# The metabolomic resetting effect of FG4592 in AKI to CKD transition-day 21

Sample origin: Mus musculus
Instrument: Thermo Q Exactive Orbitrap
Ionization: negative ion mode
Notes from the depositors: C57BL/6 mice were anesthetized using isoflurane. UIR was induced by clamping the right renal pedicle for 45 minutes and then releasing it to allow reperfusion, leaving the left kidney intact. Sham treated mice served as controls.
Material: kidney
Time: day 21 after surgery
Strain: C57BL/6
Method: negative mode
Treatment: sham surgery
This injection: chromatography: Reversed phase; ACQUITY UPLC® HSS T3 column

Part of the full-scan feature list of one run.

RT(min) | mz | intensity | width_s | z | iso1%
0.51 | 112.050 | 5.2e5 | 3 | - | -
0.51 | 118.050 | 4.8e5 | 13 | - | -
0.51 | 283.265 | 4.7e5 | 3 | - | -
0.51 | 143.034 | 4.4e5 | 8 | - | -
0.51 | 135.044 | 4.4e5 | 10 | 1 | 6
0.51 | 279.234 | 4.3e5 | 3 | - | -
0.51 | 227.077 | 4.2e5 | 5 | - | -
0.51 | 126.018 | 3.0e5 | 3 | - | -
0.51 | 209.066 | 2.8e5 | 14 | - | -
0.51 | 146.024 | 2.6e5 | 6 | - | -
0.51 | 104.034 | 2.5e5 | 16 | - | -
0.51 | 198.032 | 2.3e5 | 6 | - | -
0.51 | 163.060 | 2.1e5 | 35 | - | -
0.51 | 96.008 | 2.1e5 | 5 | - | -
0.51 | 128.070 | 1.9e5 | 3 | - | -
0.51 | 98.023 | 1.8e5 | 14 | - | -
0.51 | 297.120 | 1.7e5 | 8 | - | -
0.51 | 241.083 | 1.7e5 | 6 | - | -
0.51 | 197.066 | 1.5e5 | 17 | - | -
0.51 | 158.060 | 1.4e5 | 3 | - | -
0.51 | 141.018 | 1.4e5 | 3 | - | -
0.51 | 327.219 | 1.4e5 | 6 | - | -
0.51 | 287.089 | 1.4e5 | 9 | - | -
0.51 | 151.014 | 1.1e5 | 19 | - | -
0.51 | 153.029 | 9.9e4 | 44 | - | -
0.51 | 111.007 | 9.9e4 | 14 | - | -
0.51 | 277.145 | 9.8e4 | 3 | - | -
0.51 | 233.155 | 9.5e4 | 3 | - | -
0.51 | 223.082 | 9.3e4 | 5 | - | -
0.51 | 192.066 | 9.1e4 | 51 | - | -
0.51 | 154.050 | 9.0e4 | 41 | - | -
0.51 | 112.039 | 9.0e4 | 6 | - | -
0.51 | 126.055 | 8.1e4 | 3 | - | -
0.51 | 329.234 | 8.0e4 | 3 | - | -
0.51 | 171.077 | 7.5e4 | 21 | - | -
0.51 | 110.035 | 7.4e4 | 10 | - | -
0.51 | 283.104 | 7.4e4 | 5 | - | -
0.51 | 95.024 | 7.2e4 | 11 | - | -
0.51 | 139.050 | 7.2e4 | 12 | - | -
0.51 | 150.055 | 7.1e4 | 13 | - | -
0.51 | 127.050 | 7.0e4 | 9 | - | -
0.51 | 135.019 | 6.8e4 | 5 | - | -
0.51 | 227.068 | 6.4e4 | 3 | - | -
0.51 | 128.958 | 6.4e4 | 5 | - | -
0.51 | 139.003 | 6.0e4 | 44 | - | -
0.51 | 287.166 | 6.0e4 | 13 | - | -
0.51 | 185.093 | 6.0e4 | 8 | - | -
0.51 | 167.045 | 5.4e4 | 14 | - | -
0.51 | 127.002 | 5.2e4 | 8 | - | -
0.51 | 157.013 | 4.8e4 | 5 | - | -
0.51 | 257.078 | 4.5e4 | 11 | - | -
0.51 | 165.030 | 4.4e4 | 16 | - | -
0.54 | 147.044 | 8.4e4 | 6 | - | -
0.56 | 147.019 | 7.1e4 | 13 | - | -
0.56 | 146.081 | 5.0e4 | 9 | - | -
0.56 | 119.024 | 4.4e4 | 7 | - | -
0.56 | 118.028 | 4.1e4 | 10 | - | -
0.56 | 152.071 | 2.9e4 | 15 | - | -
0.59 | 192.911 | 5.1e5 | 34 | - | -
0.59 | 215.010 | 4.7e5 | 51 | - | -
0.59 | 158.978 | 4.3e5 | 35 | - | -
0.59 | 125.034 | 4.1e5 | 24 | 1 | 7
0.59 | 142.050 | 3.6e5 | 8 | 1 | 8
0.59 | 124.039 | 2.9e5 | 8 | - | -
0.59 | 174.955 | 2.6e5 | 38 | - | -
0.59 | 126.030 | 2.5e5 | 6 | - | -
0.59 | 171.019 | 2.4e5 | 20 | - | -
0.59 | 135.894 | 2.3e5 | 33 | - | -
0.59 | 137.034 | 1.5e5 | 53 | - | -
0.59 | 151.039 | 1.5e5 | 46 | - | -
0.59 | 181.050 | 1.3e5 | 57 | - | -
0.59 | 115.919 | 1.2e5 | 27 | 1 | 15
0.59 | 123.007 | 1.2e5 | 46 | - | -
0.59 | 136.039 | 1.2e5 | 43 | - | -
0.59 | 132.899 | 1.2e5 | 31 | - | -
0.59 | 110.023 | 1.0e5 | 39 | - | -
0.59 | 155.045 | 8.5e4 | 22 | - | -
0.59 | 161.035 | 6.2e4 | 19 | - | -
0.59 | 154.946 | 5.0e4 | 32 | - | -
0.59 | 255.881 | 4.2e4 | 8 | - | -
0.59 | 176.894 | 4.1e4 | 33 | - | -
0.59 | 172.040 | 3.3e4 | 20 | - | -
0.59 | 275.881 | 3.0e4 | 14 | - | -
0.59 | 170.081 | 3.0e4 | 34 | - | -
0.59 | 206.082 | 2.8e4 | 17 | - | -
0.61 | 114.933 | 1.3e5 | 35 | - | -
0.61 | 141.029 | 1.2e5 | 33 | - | -
0.61 | 193.050 | 8.1e4 | 29 | - | -
0.61 | 194.895 | 6.5e4 | 8 | - | -
0.61 | 187.051 | 4.7e4 | 14 | - | -
0.61 | 134.035 | 3.7e4 | 20 | - | -
0.61 | 176.034 | 3.3e4 | 32 | - | -
0.61 | 194.892 | 2.9e4 | 12 | - | -
0.61 | 193.061 | 2.7e4 | 13 | - | -
0.64 | 129.018 | 2.6e5 | 16 | - | -
0.64 | 116.034 | 2.5e5 | 11 | 1 | 8
0.64 | 109.028 | 3.8e4 | 38 | - | -
0.64 | 132.011 | 3.4e4 | 31 | - | -
0.64 | 193.910 | 3.3e4 | 33 | - | -
0.64 | 168.066 | 3.1e4 | 41 | - | -
0.64 | 188.035 | 2.8e4 | 13 | - | -
0.67 | 122.023 | 3.8e5 | 5 | - | -
0.67 | 142.050 | 3.4e5 | 6 | 1 | 8
0.67 | 164.034 | 6.9e4 | 38 | - | -
0.67 | 100.003 | 4.0e4 | 20 | - | -
0.67 | 201.124 | 3.6e4 | 40 | - | -
0.67 | 210.077 | 3.2e4 | 9 | - | -
0.68 | 137.023 | 3.6e5 | 12 | - | -
0.68 | 124.039 | 3.2e5 | 4 | - | -
0.68 | 117.018 | 3.1e5 | 13 | 1 | 7
0.68 | 164.057 | 8.7e4 | 18 | - | -
0.68 | 227.961 | 2.8e4 | 13 | - | -
0.69 | 131.034 | 2.2e5 | 15 | 1 | 9
0.69 | 147.029 | 1.6e5 | 12 | - | -
0.69 | 119.034 | 1.0e5 | 22 | - | -
0.69 | 149.023 | 7.0e4 | 44 | - | -
0.69 | 162.981 | 3.2e4 | 9 | - | -
0.69 | 132.065 | 3.1e4 | 10 | - | -
0.70 | 87.007 | 3.9e5 | 13 | - | -
0.70 | 122.023 | 3.9e5 | 2 | - | -
0.70 | 351.861 | 7.1e4 | 33 | - | -
0.70 | 352.858 | 4.0e4 | 31 | - | -
0.70 | 288.910 | 3.7e4 | 23 | - | -
0.70 | 163.003 | 3.1e4 | 16 | - | -
0.71 | 112.014 | 8.7e4 | 31 | - | -
0.71 | 237.871 | 5.2e4 | 32 | - | -
0.71 | 227.129 | 4.4e4 | 26 | - | -
0.72 | 236.870 | 3.1e4 | 31 | - | -
0.72 | 192.038 | 2.7e4 | 19 | - | -
0.72 | 127.014 | 2.4e5 | 14 | 1 | 7
0.72 | 162.019 | 1.4e5 | 41 | - | -
0.73 | 124.039 | 3.2e5 | 2 | - | -
0.73 | 116.034 | 2.5e5 | 4 | - | -
0.73 | 159.085 | 3.9e4 | 41 | - | -
0.73 | 87.007 | 4.5e5 | 11 | - | -
0.73 | 165.055 | 7.0e4 | 44 | - | -
0.74 | 137.023 | 3.1e5 | 1 | - | -
0.74 | 161.024 | 3.2e4 | 43 | - | -
0.74 | 122.023 | 4.1e5 | 3 | - | -
0.74 | 124.039 | 3.3e5 | 3 | - | -
0.74 | 129.054 | 1.8e5 | 17 | - | -
0.74 | 163.039 | 6.5e4 | 43 | - | -
0.74 | 157.050 | 4.1e4 | 32 | - | -
0.75 | 194.896 | 7.2e4 | 14 | - | -
0.75 | 200.092 | 3.2e4 | 40 | - | -
0.75 | 138.018 | 1.2e5 | 18 | - | -
0.75 | 239.871 | 2.9e4 | 20 | - | -
0.75 | 202.965 | 2.7e4 | 2 | - | -
0.76 | 166.050 | 8.7e4 | 44 | - | -
0.76 | 162.030 | 3.1e4 | 27 | - | -
0.76 | 118.926 | 8.5e4 | 32 | - | -
0.79 | 885.553 | 1.4e5 | 4 | 1 | 48
0.79 | 216.013 | 5.7e4 | 32 | - | -
0.79 | 747.520 | 4.2e4 | 4 | 1 | 41
0.79 | 909.551 | 3.6e4 | 3 | 1 | 69
0.79 | 340.796 | 3.1e4 | 14 | - | -
0.79 | 810.531 | 5.5e4 | 3 | 1 | 55
0.80 | 142.050 | 3.5e5 | 8 | - | -
0.80 | 491.343 | 1.1e5 | 3 | 1 | 34
0.80 | 766.541 | 7.2e4 | 4 | 1 | 60
0.80 | 692.622 | 2.9e4 | 2 | - | -
0.80 | 887.564 | 3.5e4 | 4 | 1 | 46
0.81 | 350.861 | 2.7e5 | 33 | - | -
0.81 | 197.902 | 5.4e4 | 33 | - | -
0.82 | 173.957 | 2.6e4 | 17 | - | -
0.82 | 122.023 | 4.4e5 | 4 | - | -
0.82 | 208.934 | 3.3e5 | 31 | - | -
0.82 | 172.957 | 2.4e5 | 33 | - | -
0.82 | 129.018 | 2.3e5 | 10 | - | -
0.82 | 171.946 | 9.0e4 | 31 | - | -
0.83 | 134.046 | 4.9e5 | 57 | - | -
0.83 | 131.034 | 2.2e5 | 4 | - | -
0.83 | 196.910 | 1.3e5 | 33 | - | -
0.83 | 148.060 | 8.3e4 | 50 | - | -
0.83 | 186.113 | 6.5e4 | 44 | - | -
0.83 | 232.925 | 5.5e4 | 29 | - | -
0.83 | 117.927 | 3.0e5 | 21 | - | -
0.83 | 428.839 | 5.8e4 | 30 | 1 | 31
0.84 | 210.931 | 1.3e5 | 31 | - | -
0.84 | 270.889 | 9.3e4 | 33 | - | -
0.84 | 313.932 | 3.1e4 | 15 | - | -
0.84 | 121.028 | 4.0e5 | 6 | - | -
0.84 | 273.884 | 3.6e5 | 34 | - | -
0.84 | 286.913 | 7.3e4 | 29 | - | -
0.85 | 133.049 | 7.7e4 | 38 | - | -
0.85 | 190.014 | 5.1e4 | 43 | - | -
0.85 | 126.030 | 2.0e5 | 2 | - | -
0.86 | 122.023 | 4.6e5 | 3 | - | -
0.86 | 112.984 | 4.3e5 | 25 | - | -
0.86 | 116.034 | 2.4e5 | 9 | - | -
0.86 | 274.881 | 1.5e5 | 34 | - | -
0.87 | 142.050 | 3.3e5 | 1 | - | -
0.87 | 129.054 | 1.7e5 | 6 | - | -
0.87 | 147.065 | 5.0e4 | 38 | - | -
0.88 | 164.057 | 6.9e4 | 30 | - | -
0.89 | 137.023 | 3.2e5 | 1 | - | -
0.89 | 159.102 | 3.1e4 | 24 | - | -
0.90 | 137.023 | 3.3e5 | 3 | - | -
0.90 | 116.070 | 3.3e5 | 2 | - | -
0.90 | 142.050 | 3.1e5 | 1 | - | -
